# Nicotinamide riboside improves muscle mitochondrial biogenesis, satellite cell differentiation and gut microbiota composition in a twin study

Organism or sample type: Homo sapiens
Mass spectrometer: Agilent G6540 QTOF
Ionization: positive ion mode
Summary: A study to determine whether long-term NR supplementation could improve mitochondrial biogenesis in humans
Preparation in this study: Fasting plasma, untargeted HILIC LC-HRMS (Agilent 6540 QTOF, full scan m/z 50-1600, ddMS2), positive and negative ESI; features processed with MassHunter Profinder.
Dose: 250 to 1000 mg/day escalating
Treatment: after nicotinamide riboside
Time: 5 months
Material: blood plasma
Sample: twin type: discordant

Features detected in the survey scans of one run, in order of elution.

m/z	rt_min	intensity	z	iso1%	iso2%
733.366	0.53	1.3e3	-	-	-
766.385	0.53	1.2e3	1	71	-
678.335	0.53	1.1e3	-	-	-
199.127	0.53	7.1e2	-	-	-
156.138	0.53	6.7e2	-	-	-
1028.523	0.54	2.1e3	-	-	-
530.281	0.54	1.9e3	-	-	-
475.216	0.54	1.9e3	-	-	-
691.353	0.54	1.9e3	-	-	-
447.309	0.54	1.9e3	-	-	-
559.274	0.54	1.7e3	-	-	-
884.446	0.54	1.6e3	1	69	-
489.236	0.54	1.4e3	-	-	-
148.112	0.54	1.4e3	-	-	-
205.099	0.54	1.2e3	-	-	-
824.403	0.54	1.1e3	-	-	-
826.413	0.54	1.1e3	-	-	-
510.256	0.54	9.4e2	-	-	-
954.466	0.54	8.3e2	-	-	-
1272.618	0.54	7.9e2	-	-	-
1186.583	0.54	7.8e2	-	-	-
322.283	0.54	6.8e2	-	-	-
585.474	0.54	6.2e2	-	-	-
912.452	0.54	5.6e2	-	-	-
926.460	0.55	2.0e3	1	56	-
257.223	0.55	1.8e3	-	-	-
1014.510	0.55	1.6e3	1	63	-
896.449	0.55	1.3e3	1	59	-
1100.546	0.55	1.2e3	-	-	-
825.412	0.55	1.1e3	-	-	-
1056.522	0.55	1.1e3	-	-	-
1026.508	0.55	1.1e3	1	58	-
1142.558	0.55	1.0e3	-	-	-
890.448	0.55	9.8e2	-	-	-
599.254	0.55	9.6e2	-	-	-
1144.572	0.55	9.3e2	1	57	-
1156.566	0.55	8.6e2	-	-	-
854.432	0.55	8.5e2	-	-	-
565.566	0.55	7.8e2	-	-	-
862.432	0.55	6.3e2	-	-	-
